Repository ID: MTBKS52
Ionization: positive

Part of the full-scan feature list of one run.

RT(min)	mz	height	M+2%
1.15	433.992	4.1e0	-
1.15	156.973	3.9e0	-
1.16	276.127	3.6e1	-
1.16	130.973	1.3e1	-
1.16	202.954	7.1e0	-
1.16	119.094	4.1e0	-
1.16	131.034	3.0e0	-
1.16	159.993	3.0e0	-
1.17	148.067	2.4e1	-
1.17	413.874	4.1e0	-
1.18	510.912	2.0e0	-
1.18	225.941	3.0e0	-
1.19	143.038	8.1e0	-
1.19	111.027	8.1e0	-
1.21	380.000	4.1e0	-
1.22	130.052	1.6e1	-
1.22	174.974	3.0e0	-
1.23	113.967	2.4e1	-
1.23	112.962	1.2e1	-
1.23	128.955	2.5e1	-
1.23	143.963	1.2e1	-
1.23	119.091	4.1e0	-
1.24	247.052	1.3e1	-
1.24	223.076	5.1e0	-
1.24	126.977	4.1e0	-
1.25	396.042	1.3e1	-
1.26	152.060	2.4e1	-
1.26	495.032	7.3e0	-
1.26	639.894	2.0e0	-
1.27	101.029	1.5e1	-
1.27	209.949	2.0e0	-
1.28	101.022	6.7e0	-
1.28	408.017	4.9e0	-
1.29	102.058	4.1e0	-
1.29	157.020	1.7e1	-
1.29	169.996	1.3e1	-
1.29	365.119	1.2e1	-
1.29	127.037	1.0e1	-
1.30	130.092	2.7e1	-
1.30	136.065	2.5e1	-
1.30	543.106	2.0e1	-
1.30	117.938	5.1e0	-
1.30	283.050	4.1e0	-
1.31	105.110	4.1e0	-
1.31	102.089	2.0e0	-
1.32	193.935	5.1e0	-
1.33	301.946	8.1e0	-
1.33	356.936	3.0e0	-
1.33	255.967	2.0e0	-
1.34	134.052	7.1e0	-
1.34	128.953	2.3e1	-
1.34	139.034	8.1e0	-
1.34	464.012	5.1e0	-
1.35	139.989	5.1e0	-
1.36	305.980	7.1e0	-
1.37	169.016	3.9e1	-
1.37	277.032	2.1e1	-
1.37	115.038	1.1e1	-
1.37	141.024	9.3e0	-
1.37	356.936	3.0e0	-
1.38	189.044	1.7e1	-
1.38	127.039	9.1e0	-
1.39	111.029	7.8e0	-
1.39	112.964	4.1e0	-
1.39	495.036	3.0e0	-
1.39	478.022	2.0e0	-
1.40	116.082	3.0e0	-
1.41	104.055	2.5e1	-
1.41	115.044	1.1e1	-
1.41	302.967	8.0e0	-
1.41	151.062	5.1e0	-
1.41	126.956	5.1e0	-
1.41	151.956	3.0e0	-
1.41	124.032	2.0e0	-
1.41	345.031	2.0e0	-
1.42	317.951	9.1e0	-
1.43	356.086	2.0e0	-
1.45	145.935	5.1e0	-
1.45	308.099	1.1e1	-
1.47	125.029	3.4e1	-
1.47	465.005	1.4e1	-
1.48	125.025	3.4e1	-
1.48	123.014	1.3e1	-
1.50	406.158	3.3e1	-
1.50	440.006	2.4e1	-
1.50	435.980	1.1e1	-
1.50	116.077	8.1e0	-
1.51	215.021	3.2e1	-
1.51	335.953	3.0e1	-
1.51	263.962	2.3e1	-
1.51	291.963	1.5e1	-
1.51	348.070	2.0e1	-
1.53	146.087	5.1e0	-
1.54	332.135	1.3e1	-
1.54	102.094	5.1e0	-
1.55	188.098	1.7e1	-
1.55	381.096	8.1e0	-
1.55	560.955	3.0e0	-
1.56	166.078	1.4e1	-
1.56	114.053	3.0e0	-
1.56	102.016	3.0e0	-
1.58	113.967	2.8e1	-
1.58	115.041	7.6e0	-
1.59	130.054	2.7e1	-
1.59	145.935	9.1e0	-
1.59	111.025	7.2e0	-
1.59	164.080	4.1e0	-
1.63	241.898	3.0e0	-
1.64	228.972	3.0e1	-
1.67	322.585	1.6e1	-
1.68	157.018	8.1e0	-
1.68	121.082	6.1e0	-
1.68	393.955	3.0e0	-
1.69	139.987	5.1e0	-
1.69	115.045	4.1e0	-
1.70	158.007	1.1e1	-
1.70	163.941	3.0e0	-
1.71	189.046	5.6e0	-
1.71	175.990	2.0e0	-
1.73	195.924	4.9e0	-
1.73	113.969	1.9e1	-
1.75	128.952	2.3e1	-
1.75	514.133	1.3e1	-
1.77	190.082	6.1e0	-
1.77	118.950	4.1e0	-
1.78	135.957	5.1e0	-
1.78	115.044	3.0e0	-
1.78	143.962	1.2e1	-
1.78	169.991	2.0e0	-
1.79	186.967	1.9e1	-
1.79	114.973	1.1e1	-
1.79	127.052	3.0e0	-
1.81	643.182	2.9e1	-
1.81	101.964	4.1e0	-
1.83	114.969	1.2e1	-
1.85	131.969	3.4e0	-
1.87	666.089	3.7e1	-
1.88	215.976	6.1e0	-
1.88	169.995	4.7e0	-
1.88	354.048	3.0e0	-
1.89	130.053	3.6e1	-
1.89	241.157	2.5e1	-
1.89	245.994	5.1e0	-
1.89	337.111	4.1e0	-
1.89	113.965	3.5e1	-
1.89	221.096	2.2e1	-
1.91	549.246	1.1e1	-
1.91	213.135	4.1e0	-
1.91	129.956	3.0e0	-
1.92	241.161	3.2e1	-
1.92	142.058	1.4e1	-
1.93	114.971	9.1e0	-
1.93	163.943	5.1e0	-
1.93	131.935	2.0e0	-
1.94	170.048	3.3e1	-
1.94	137.993	2.0e0	-
1.95	169.022	1.3e1	-
1.95	409.090	4.1e0	-
1.95	155.021	2.0e0	-
1.96	349.082	2.8e1	-
1.97	165.983	2.0e0	-
1.98	145.934	8.1e0	-
1.99	110.014	3.0e0	-
2.00	219.140	2.7e1	-
2.00	229.158	1.9e1	-
2.01	135.942	3.0e0	-
2.02	186.961	2.0e1	-
2.02	194.126	9.1e0	-
2.03	128.955	3.2e1	-
2.03	249.041	3.0e0	-
2.05	193.130	1.1e1	-
2.07	148.064	4.1e0	-
2.09	130.971	2.9e1	-
2.09	239.105	1.8e1	-
2.09	261.060	8.1e0	-
2.09	111.984	6.1e0	-
2.10	145.938	7.1e0	-
2.11	143.954	1.0e1	-
2.11	112.017	5.1e0	-
2.12	184.066	2.1e1	-
2.12	102.094	6.1e0	-
2.13	307.082	1.3e1	-
2.13	114.974	1.2e1	-
2.14	169.982	4.1e0	-
2.16	140.953	2.0e0	-
2.16	267.898	2.0e0	-
2.17	203.149	1.5e1	-
2.17	158.002	1.3e1	-
2.17	154.999	1.1e1	-
2.17	114.059	6.1e0	-
2.17	151.050	4.1e0	-
2.18	145.933	1.3e1	-
2.19	102.094	7.1e0	-
2.19	110.019	3.0e0	-
2.20	149.026	4.1e0	-
2.21	102.101	5.1e0	-
2.22	139.975	7.1e0	-
2.23	304.153	5.1e0	-
2.23	149.955	5.1e0	-
2.23	115.960	4.7e0	-
